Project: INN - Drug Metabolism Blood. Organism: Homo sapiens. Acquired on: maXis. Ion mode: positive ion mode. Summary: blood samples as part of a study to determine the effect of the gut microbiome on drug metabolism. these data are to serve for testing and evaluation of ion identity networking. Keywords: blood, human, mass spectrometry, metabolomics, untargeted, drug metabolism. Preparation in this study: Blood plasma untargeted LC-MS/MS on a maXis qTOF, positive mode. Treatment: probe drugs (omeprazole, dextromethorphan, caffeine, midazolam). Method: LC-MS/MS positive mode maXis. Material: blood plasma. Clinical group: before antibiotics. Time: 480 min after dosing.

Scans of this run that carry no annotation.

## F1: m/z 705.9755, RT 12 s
644.010 | 100; 645.023 | 15; 705.982 | 10; 646.029 | 3; 594.849 | 3; 309.981 | 2

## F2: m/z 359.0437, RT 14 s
359.044 | 100; 269.048 | 16; 112.896 | 7; 226.003 | 6; 255.036 | 6; 301.034 | 6; 96.923 | 5; 287.054 | 5; 257.050 | 4; 160.033 | 4; 132.004 | 3; 270.047 | 3; 104.991 | 3; 193.001 | 3; 297.042 | 3; 341.038 | 2; 243.032 | 2; 204.023 | 2; 299.013 | 2; 289.924 | 2; 242.977 | 2; 269.003 | 2; 326.081 | 2; 131.922 | 2; 199.989 | 2; 239.110 | 2; 288.855 | 2; 237.022 | 2; 244.028 | 2; 244.881 | 2; 261.894 | 2; 240.859 | 2; 316.062 | 2; 234.896 | 2; 246.865 | 2; 232.892 | 2

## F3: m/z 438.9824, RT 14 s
403.008 | 100; 80.949 | 16; 381.015 | 14; 191.076 | 12; 404.008 | 12; 206.895 | 11; 256.831 | 8; 260.816 | 8; 402.953 | 7; 199.987 | 7; 208.894 | 6; 156.024 | 5; 279.800 | 4; 263.009 | 4; 243.950 | 4; 316.784 | 4; 376.986 | 4; 402.886 | 4; 421.019 | 4; 191.040 | 4; 193.978 | 4; 96.925 | 3; 396.755 | 3; 400.002 | 3; 90.975 | 3; 340.820 | 3; 192.051 | 3; 196.866 | 3; 400.986 | 3; 134.016 | 3; 254.819 | 3; 293.073 | 3; 216.873 | 3; 142.909 | 3; 266.850 | 3; 323.009 | 3

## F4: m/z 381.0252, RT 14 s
203.052 | 100; 381.024 | 26; 198.864 | 13; 80.948 | 10; 208.894 | 9; 164.929 | 7; 264.848 | 6; 196.869 | 5; 199.995 | 5; 323.015 | 5; 82.944 | 5; 216.886 | 5; 207.014 | 5; 96.924 | 4; 191.037 | 3; 265.904 | 3; 206.899 | 3; 255.034 | 3; 192.999 | 3; 160.037 | 3; 200.859 | 3; 212.853 | 3; 337.032 | 3; 254.823 | 3; 269.053 | 3; 202.927 | 2; 200.992 | 2; 289.058 | 2; 204.058 | 2; 378.992 | 2; 295.008 | 2; 296.809 | 2

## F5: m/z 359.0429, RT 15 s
359.043 | 100; 269.050 | 19; 301.036 | 10; 199.991 | 9; 255.033 | 4; 204.024 | 4; 270.051 | 3; 146.021 | 3; 315.056 | 3; 138.052 | 2; 271.066 | 2; 287.064 | 2; 272.064 | 2; 175.047 | 1; 257.046 | 1; 134.016 | 1; 98.921 | 1; 283.028 | 1; 231.743 | 1; 197.100 | 1; 191.078 | 1; 114.895 | 1; 203.074 | 1; 199.899 | 1; 226.002 | 1; 245.915 | 1; 269.005 | 1; 283.960 | 1; 252.767 | 1; 314.978 | 1; 238.863 | 1; 240.881 | 1; 158.017 | 1; 120.006 | 1; 159.998 | 1; 186.911 | 1

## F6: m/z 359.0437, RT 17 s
359.045 | 100; 269.048 | 19; 199.988 | 7; 204.023 | 6; 255.030 | 4; 301.034 | 4; 191.043 | 3; 315.050 | 3; 226.005 | 3; 271.062 | 2; 283.025 | 2; 126.976 | 2; 302.042 | 2; 270.055 | 2; 214.011 | 2; 160.035 | 2; 251.041 | 2; 253.020 | 2; 261.047 | 2; 146.020 | 2; 201.059 | 2; 227.006 | 2; 300.978 | 2; 278.928 | 2; 80.949 | 2; 239.120 | 1; 313.007 | 1; 313.040 | 1; 357.026 | 1; 196.871 | 1; 217.999 | 1; 229.020 | 1; 233.025 | 1; 112.897 | 1; 174.122 | 1; 274.014 | 1

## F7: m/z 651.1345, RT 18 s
315.078 | 100; 359.042 | 56; 651.131 | 38; 316.081 | 11; 360.048 | 5; 438.988 | 4; 317.083 | 3; 269.048 | 3; 337.060 | 3; 301.035 | 3; 403.008 | 2; 353.043 | 2; 381.022 | 2

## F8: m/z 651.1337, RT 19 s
315.080 | 100; 359.043 | 75; 651.136 | 32; 360.046 | 9; 316.083 | 6; 269.050 | 6; 403.005 | 6; 317.086 | 3; 147.082 | 2; 361.033 | 2; 203.049 | 2

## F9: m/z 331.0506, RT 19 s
331.051 | 100; 269.043 | 18; 225.058 | 17; 203.060 | 12; 180.903 | 11; 305.066 | 11; 243.062 | 9; 211.063 | 7; 283.070 | 6; 172.029 | 6; 178.044 | 6; 199.086 | 6; 213.056 | 6; 156.037 | 5; 217.089 | 5; 259.060 | 5; 141.008 | 5; 159.048 | 4; 214.006 | 4; 273.053 | 4; 128.006 | 4; 245.058 | 4; 185.027 | 4; 226.984 | 4; 97.989 | 4; 168.060 | 4; 162.043 | 4; 160.024 | 4; 227.038 | 4; 287.067 | 4; 288.155 | 4; 253.037 | 3; 285.065 | 3; 182.008 | 3; 226.062 | 3; 158.010 | 3

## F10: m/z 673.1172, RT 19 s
673.117 | 100; 337.063 | 90; 315.079 | 44; 381.023 | 29; 338.067 | 12; 418.979 | 12; 403.006 | 9; 382.028 | 8; 454.949 | 7; 203.051 | 7; 316.087 | 6; 456.954 | 5; 199.987 | 5; 460.968 | 5; 359.047 | 4; 396.990 | 4; 331.049 | 3; 279.055 | 3; 142.047 | 3; 622.001 | 3; 671.091 | 3; 378.017 | 2; 375.011 | 2; 377.001 | 2; 488.968 | 2; 318.944 | 2; 383.013 | 2; 571.036 | 2; 185.033 | 2; 356.083 | 2; 494.959 | 2; 368.878 | 2; 462.950 | 2; 646.866 | 2; 164.033 | 2; 317.847 | 2

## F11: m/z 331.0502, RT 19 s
331.052 | 100; 287.056 | 25; 305.059 | 13; 225.057 | 13; 261.072 | 10; 269.047 | 9; 243.065 | 9; 98.063 | 7; 207.040 | 7; 288.054 | 6; 137.044 | 6; 162.052 | 6; 319.045 | 5; 198.005 | 5; 203.046 | 5; 171.052 | 5; 306.072 | 5; 226.984 | 5; 186.107 | 5; 232.021 | 5; 195.043 | 4; 199.042 | 4; 227.049 | 4; 221.031 | 4; 167.037 | 4; 288.161 | 4; 183.043 | 4; 211.110 | 4; 218.039 | 4; 166.960 | 4; 165.044 | 3; 295.019 | 3; 181.065 | 3; 287.360 | 3; 305.091 | 3; 234.032 | 3

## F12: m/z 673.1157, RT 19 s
315.078 | 100; 673.121 | 98; 337.060 | 69; 381.026 | 54; 316.083 | 25; 338.055 | 11; 359.048 | 9; 382.034 | 8; 331.050 | 7; 402.996 | 6; 383.980 | 6; 317.090 | 6; 418.976 | 5; 203.080 | 5; 356.995 | 5; 375.020 | 4; 456.961 | 4; 389.976 | 4; 600.995 | 4; 300.825 | 4; 515.032 | 4; 164.926 | 4; 269.046 | 4; 518.897 | 4; 314.987 | 4; 604.071 | 3; 237.026 | 3; 348.966 | 3; 578.892 | 3; 546.547 | 3; 199.987 | 3; 583.100 | 3; 584.088 | 3; 670.069 | 3; 203.051 | 3; 309.014 | 3

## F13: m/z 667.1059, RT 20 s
375.015 | 100; 667.102 | 87; 315.079 | 68; 622.028 | 28; 337.062 | 23; 376.008 | 18; 665.083 | 9; 219.028 | 9; 258.823 | 8; 203.046 | 8; 331.052 | 8; 376.978 | 8; 576.067 | 8; 623.058 | 7; 377.037 | 7; 380.994 | 7; 259.216 | 7; 460.977 | 7; 536.501 | 7; 381.029 | 7; 353.039 | 7; 317.081 | 6; 401.983 | 6; 473.980 | 6; 294.094 | 6; 572.538 | 6; 385.988 | 5; 418.987 | 5; 522.955 | 5; 421.917 | 5; 538.022 | 5; 310.049 | 5; 403.010 | 5; 645.007 | 5; 306.934 | 5; 316.077 | 5

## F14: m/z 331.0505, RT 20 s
331.053 | 100; 287.055 | 21; 243.067 | 13; 305.068 | 11; 225.057 | 8; 269.050 | 8; 244.070 | 7; 261.079 | 6; 189.055 | 6; 207.037 | 6; 130.020 | 6; 168.098 | 5; 146.016 | 5; 234.928 | 5; 160.982 | 5; 201.055 | 4; 292.949 | 4; 234.982 | 4; 183.030 | 4; 198.013 | 4; 155.040 | 4; 204.015 | 4; 124.005 | 4; 180.050 | 4; 286.923 | 4; 208.049 | 3; 200.035 | 3; 313.031 | 3; 181.062 | 3; 241.048 | 3; 180.903 | 3; 271.006 | 3; 125.861 | 3; 220.057 | 3; 251.034 | 3; 285.068 | 3

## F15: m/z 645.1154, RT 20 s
353.033 | 100; 315.082 | 11; 478.990 | 8; 474.024 | 7; 194.021 | 7; 398.993 | 6; 371.113 | 6; 484.977 | 6; 297.937 | 6; 337.069 | 6; 164.924 | 6; 636.205 | 6; 352.992 | 5; 354.025 | 5; 363.011 | 5; 382.019 | 5; 269.037 | 5; 317.343 | 5; 300.932 | 5; 359.052 | 5; 203.058 | 5; 613.976 | 5; 258.982 | 4; 266.920 | 4; 403.004 | 4; 457.007 | 4; 263.037 | 4; 309.039 | 4; 270.960 | 4; 279.058 | 4; 370.997 | 4; 437.035 | 4; 331.042 | 4; 349.051 | 4; 381.016 | 4; 617.001 | 4

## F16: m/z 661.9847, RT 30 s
659.986 | 100; 622.035 | 49; 353.034 | 17; 543.956 | 16; 478.746 | 14; 580.498 | 14; 169.063 | 11; 404.008 | 11; 390.976 | 10; 661.979 | 10; 172.098 | 10; 318.963 | 10; 540.000 | 10; 149.010 | 9; 401.919 | 9; 415.980 | 9; 431.012 | 9; 479.908 | 9; 500.957 | 9; 476.939 | 8; 402.822 | 8; 440.984 | 7; 624.548 | 7; 359.042 | 7; 443.100 | 7; 558.887 | 7; 606.677 | 7; 642.740 | 7; 466.051 | 7; 522.879 | 7; 580.594 | 5

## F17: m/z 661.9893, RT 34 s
659.984 | 100; 279.824 | 33; 622.024 | 17; 494.966 | 14; 204.056 | 13; 408.899 | 11; 581.187 | 11; 267.062 | 10; 621.994 | 10; 375.018 | 9; 361.861 | 8; 621.833 | 8; 322.042 | 8; 464.901 | 8; 290.886 | 8; 450.942 | 7; 621.940 | 7; 618.688 | 7; 450.060 | 7; 494.925 | 7; 618.631 | 6; 622.596 | 6; 576.634 | 6

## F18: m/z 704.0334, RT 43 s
644.011 | 100; 645.015 | 17; 539.064 | 8; 643.826 | 8; 651.041 | 7; 450.005 | 5; 437.945 | 5; 643.928 | 4; 606.689 | 4; 210.053 | 4; 583.018 | 3; 511.938 | 3; 557.698 | 3; 508.998 | 3

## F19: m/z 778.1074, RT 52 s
157.084 | 100; 565.001 | 13; 156.117 | 11; 366.158 | 11; 690.289 | 10; 245.944 | 10; 536.972 | 8; 154.061 | 8; 644.019 | 8; 644.988 | 7; 645.025 | 7; 494.767 | 7; 167.161 | 6; 643.982 | 6; 652.935 | 6; 468.806 | 5

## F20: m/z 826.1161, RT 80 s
622.028 | 100; 205.097 | 62; 188.069 | 43; 623.030 | 34; 694.914 | 8; 146.059 | 8; 683.018 | 7; 225.930 | 7; 626.491 | 7; 207.044 | 6; 458.030 | 6; 540.007 | 6; 633.144 | 6; 80.950 | 6; 645.042 | 6; 477.990 | 6; 433.253 | 5; 622.924 | 5; 734.733 | 5; 689.906 | 5; 621.132 | 5; 416.971 | 5; 458.468 | 5; 643.999 | 5; 658.770 | 5; 495.561 | 5; 267.933 | 4; 624.037 | 4; 757.906 | 4; 758.863 | 4; 620.741 | 3; 559.020 | 3; 668.977 | 3

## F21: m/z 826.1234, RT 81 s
622.030 | 100; 188.072 | 21; 205.101 | 16; 644.017 | 12; 189.073 | 12; 249.057 | 10; 623.036 | 9; 624.041 | 8; 393.978 | 7; 478.018 | 6; 385.044 | 6; 771.572 | 6; 203.056 | 5; 188.049 | 5; 670.475 | 5; 626.589 | 5; 188.916 | 4; 331.956 | 4; 691.935 | 4; 823.065 | 4; 312.875 | 3; 416.954 | 3; 540.005 | 3; 803.085 | 3; 396.987 | 3; 558.014 | 3; 700.680 | 3; 689.140 | 3; 713.953 | 3; 729.933 | 3; 455.983 | 2; 697.163 | 2

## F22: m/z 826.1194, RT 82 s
622.031 | 100; 205.100 | 32; 623.043 | 24; 188.073 | 15; 644.003 | 9; 189.080 | 7; 662.455 | 7; 118.063 | 6; 670.985 | 6; 686.875 | 6; 540.015 | 6; 480.424 | 6; 480.969 | 6; 599.259 | 5; 737.835 | 5; 170.062 | 5; 375.016 | 5; 566.906 | 5; 360.875 | 5; 415.965 | 5; 208.973 | 5; 617.068 | 5; 769.705 | 5; 476.004 | 5; 722.963 | 5; 135.004 | 5; 455.987 | 5; 205.078 | 4; 673.991 | 4; 330.764 | 4; 584.780 | 4; 453.098 | 4; 494.776 | 4; 190.077 | 4; 822.943 | 4; 505.863 | 4

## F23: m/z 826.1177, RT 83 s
622.029 | 100; 205.096 | 36; 623.042 | 17; 188.068 | 14; 249.060 | 9; 644.011 | 6; 351.960 | 6; 413.981 | 5; 117.056 | 4; 642.836 | 4; 309.955 | 4; 500.951 | 3; 206.104 | 3; 401.111 | 3; 711.145 | 3; 631.050 | 3; 170.058 | 3; 642.890 | 3; 482.223 | 3; 645.006 | 3; 159.088 | 3; 416.835 | 3; 676.954 | 3; 539.927 | 2; 576.984 | 2; 624.008 | 2; 624.050 | 2; 796.822 | 2

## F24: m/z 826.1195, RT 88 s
622.030 | 100; 188.070 | 33; 205.099 | 32; 623.031 | 13; 558.016 | 5; 269.930 | 4; 371.967 | 4; 740.514 | 3; 140.065 | 3; 142.064 | 3; 767.655 | 3; 435.042 | 3; 639.964 | 3; 754.551 | 3; 415.961 | 3; 719.489 | 3; 147.059 | 3; 207.088 | 3; 444.933 | 3; 534.940 | 3; 624.039 | 3; 644.995 | 3; 699.451 | 3; 704.965 | 2; 737.988 | 2; 249.066 | 2; 694.948 | 2; 450.132 | 2; 644.034 | 2

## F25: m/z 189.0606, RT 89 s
146.060 | 100; 144.079 | 25; 118.065 | 20; 170.060 | 10; 147.066 | 7; 117.957 | 2

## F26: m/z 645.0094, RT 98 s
645.015 | 100; 458.864 | 24; 623.057 | 20; 643.239 | 17; 464.905 | 16; 528.826 | 16; 620.031 | 16; 570.903 | 12; 470.892 | 11; 582.863 | 11; 527.102 | 10; 623.785 | 10

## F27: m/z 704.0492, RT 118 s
644.008 | 100; 645.020 | 11; 643.953 | 7; 646.013 | 6; 83.061 | 6; 600.760 | 6; 547.945 | 5; 702.533 | 5; 226.986 | 4; 488.872 | 4; 366.865 | 4; 505.110 | 4; 304.992 | 3; 300.986 | 3; 536.694 | 3; 406.874 | 3; 492.852 | 3

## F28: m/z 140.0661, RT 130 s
140.070 | 100; 84.965 | 9

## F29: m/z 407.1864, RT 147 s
407.187 | 100; 321.860 | 16; 281.846 | 14; 86.098 | 14; 130.062 | 14; 336.838 | 13; 230.065 | 13; 173.128 | 12; 248.175 | 12; 224.897 | 11; 288.198 | 10; 282.124 | 10; 402.963 | 10; 322.866 | 9; 171.857 | 8; 289.035 | 7; 309.066 | 7; 405.274 | 7; 80.948 | 6; 384.997 | 5

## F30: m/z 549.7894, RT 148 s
549.788 | 100; 110.072 | 16; 296.154 | 11; 493.982 | 8; 283.104 | 7; 106.054 | 7; 541.263 | 6; 176.125 | 6; 422.794 | 6; 543.224 | 6; 169.073 | 5; 325.152 | 5; 453.190 | 5; 138.068 | 5; 308.983 | 5; 216.107 | 4; 324.143 | 4; 509.971 | 4; 517.260 | 4; 402.284 | 4; 204.133 | 4; 378.997 | 4; 384.273 | 4; 385.239 | 4; 540.760 | 4; 350.119 | 4; 417.805 | 3; 430.919 | 3; 308.883 | 3; 516.233 | 3; 281.131 | 3; 470.239 | 3; 516.779 | 3; 307.116 | 3; 274.851 | 2; 315.997 | 2

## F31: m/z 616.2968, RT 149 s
540.008 | 100; 331.938 | 66; 363.014 | 63; 431.987 | 56; 562.930 | 55; 334.940 | 45; 480.991 | 43; 329.953 | 42; 557.998 | 39; 519.999 | 38; 566.421 | 38; 415.963 | 37; 455.986 | 37; 293.009 | 36; 437.007 | 36; 554.594 | 36; 180.962 | 35; 269.930 | 34; 287.946 | 34; 349.002 | 34; 372.950 | 33; 378.932 | 33; 499.007 | 33; 228.907 | 32; 418.803 | 32; 476.002 | 32; 556.760 | 32; 602.029 | 32; 598.016 | 31; 151.943 | 28; 391.976 | 28; 477.991 | 28; 492.922 | 28; 577.699 | 28; 247.940 | 27; 311.950 | 26

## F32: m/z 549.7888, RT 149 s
549.786 | 100; 306.117 | 19; 296.152 | 14; 159.089 | 14; 138.066 | 13; 401.281 | 13; 175.120 | 12; 234.137 | 11; 110.074 | 10; 295.053 | 9; 377.212 | 9; 433.513 | 9; 488.287 | 9; 314.999 | 8; 395.911 | 8; 479.008 | 8; 253.153 | 8; 316.995 | 8; 462.274 | 8; 198.105 | 7; 368.908 | 7; 216.086 | 7; 170.058 | 7; 514.253 | 7; 331.206 | 7; 475.196 | 7; 271.177 | 6; 440.933 | 6; 403.156 | 6; 498.951 | 5; 324.146 | 5; 424.174 | 5; 428.861 | 5; 446.919 | 5; 453.178 | 5; 288.102 | 5

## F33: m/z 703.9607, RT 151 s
644.013 | 100; 274.093 | 18; 204.085 | 17; 428.248 | 8; 645.012 | 7; 412.232 | 7; 453.221 | 7; 186.079 | 7; 643.920 | 6; 173.136 | 6; 256.087 | 6; 315.009 | 5; 608.334 | 5; 611.421 | 5; 126.057 | 5; 292.109 | 4; 385.216 | 4; 179.035 | 4; 516.939 | 4; 509.350 | 4; 520.257 | 4; 144.061 | 4; 172.060 | 4; 602.035 | 4; 205.092 | 4; 313.095 | 4; 310.117 | 4; 373.862 | 3; 657.863 | 3; 294.112 | 3; 308.318 | 3; 315.998 | 3; 324.900 | 3; 400.100 | 3; 540.272 | 3

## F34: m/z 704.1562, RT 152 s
644.013 | 100; 645.017 | 15; 144.069 | 11; 204.088 | 10; 455.753 | 10; 292.097 | 8; 186.074 | 8; 428.256 | 8; 274.092 | 7; 347.201 | 6; 607.652 | 6; 210.942 | 6; 549.845 | 6; 109.026 | 5; 304.923 | 5; 450.875 | 5; 128.107 | 5; 214.075 | 5; 491.279 | 5; 694.794 | 5; 91.041 | 5; 218.111 | 5; 168.063 | 5; 200.105 | 5; 384.180 | 5; 132.986 | 4; 293.109 | 4; 332.865 | 4; 366.128 | 4; 627.002 | 4; 394.211 | 4; 469.872 | 4; 228.126 | 4; 351.960 | 4; 138.051 | 4; 662.021 | 4

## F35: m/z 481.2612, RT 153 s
481.257 | 100; 370.828 | 18; 205.028 | 13; 358.793 | 13; 168.934 | 11; 324.763 | 11; 376.895 | 10; 256.897 | 10; 313.770 | 9; 360.972 | 9; 199.010 | 9; 317.001 | 9; 390.988 | 9; 360.931 | 8; 412.973 | 8; 332.956 | 7; 342.917 | 7; 279.173 | 5; 316.965 | 5

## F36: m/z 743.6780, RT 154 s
743.678 | 100; 680.851 | 25; 240.137 | 18; 505.274 | 17; 311.111 | 15; 711.970 | 15; 736.771 | 14; 316.963 | 13; 731.331 | 13; 434.189 | 13; 737.672 | 13; 497.201 | 12; 680.345 | 12; 719.673 | 12; 678.809 | 11; 687.317 | 11; 645.020 | 11; 655.301 | 11; 739.970 | 11; 165.052 | 11; 393.893 | 10; 457.134 | 10; 504.767 | 10; 355.089 | 10; 654.326 | 10; 738.995 | 10; 254.073 | 9; 269.075 | 9; 337.140 | 9; 558.016 | 9; 687.654 | 9

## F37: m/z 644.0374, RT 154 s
641.014 | 100; 602.013 | 61; 408.927 | 57; 452.099 | 49; 431.026 | 47; 520.856 | 47; 542.859 | 46; 383.163 | 42; 359.050 | 41; 585.136 | 39; 513.283 | 37; 152.074 | 36; 450.925 | 36; 498.766 | 36; 566.868 | 36; 488.810 | 33; 443.070 | 32; 498.884 | 32; 384.858 | 29; 466.922 | 28; 526.875 | 28; 239.046 | 26; 617.165 | 25; 464.718 | 24; 504.867 | 24; 532.763 | 24; 400.863 | 21; 442.894 | 21; 512.503 | 21; 627.941 | 21

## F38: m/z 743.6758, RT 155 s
743.674 | 100; 382.169 | 33; 737.661 | 28; 354.172 | 22; 682.337 | 19; 680.840 | 18; 740.292 | 17; 651.841 | 16; 680.344 | 16; 240.132 | 15; 504.760 | 13; 739.697 | 13; 425.745 | 12; 141.099 | 11; 327.101 | 11; 268.134 | 11; 741.390 | 11; 374.139 | 11; 315.172 | 11; 687.681 | 10; 695.208 | 10; 738.663 | 10; 726.008 | 10; 547.109 | 10; 253.178 | 10; 436.975 | 10; 694.833 | 10; 738.003 | 9; 681.863 | 9; 740.821 | 9

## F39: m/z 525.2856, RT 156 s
525.288 | 100; 476.811 | 6; 217.139 | 6; 463.934 | 6; 113.964 | 6; 389.198 | 6; 304.061 | 5; 363.998 | 5; 200.094 | 5; 496.894 | 5; 342.938 | 4; 338.997 | 4; 444.833 | 3; 486.835 | 3; 258.944 | 3

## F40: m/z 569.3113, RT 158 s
569.318 | 100; 441.214 | 13; 567.504 | 13; 509.605 | 12; 436.215 | 11; 410.016 | 10; 524.992 | 9; 298.973 | 9; 450.903 | 8; 276.166 | 8; 435.018 | 7; 526.171 | 7; 556.754 | 7; 498.971 | 7; 526.071 | 7; 535.348 | 7; 250.838 | 6; 288.945 | 6; 214.058 | 6; 367.204 | 6; 417.121 | 6; 551.824 | 5; 566.358 | 5
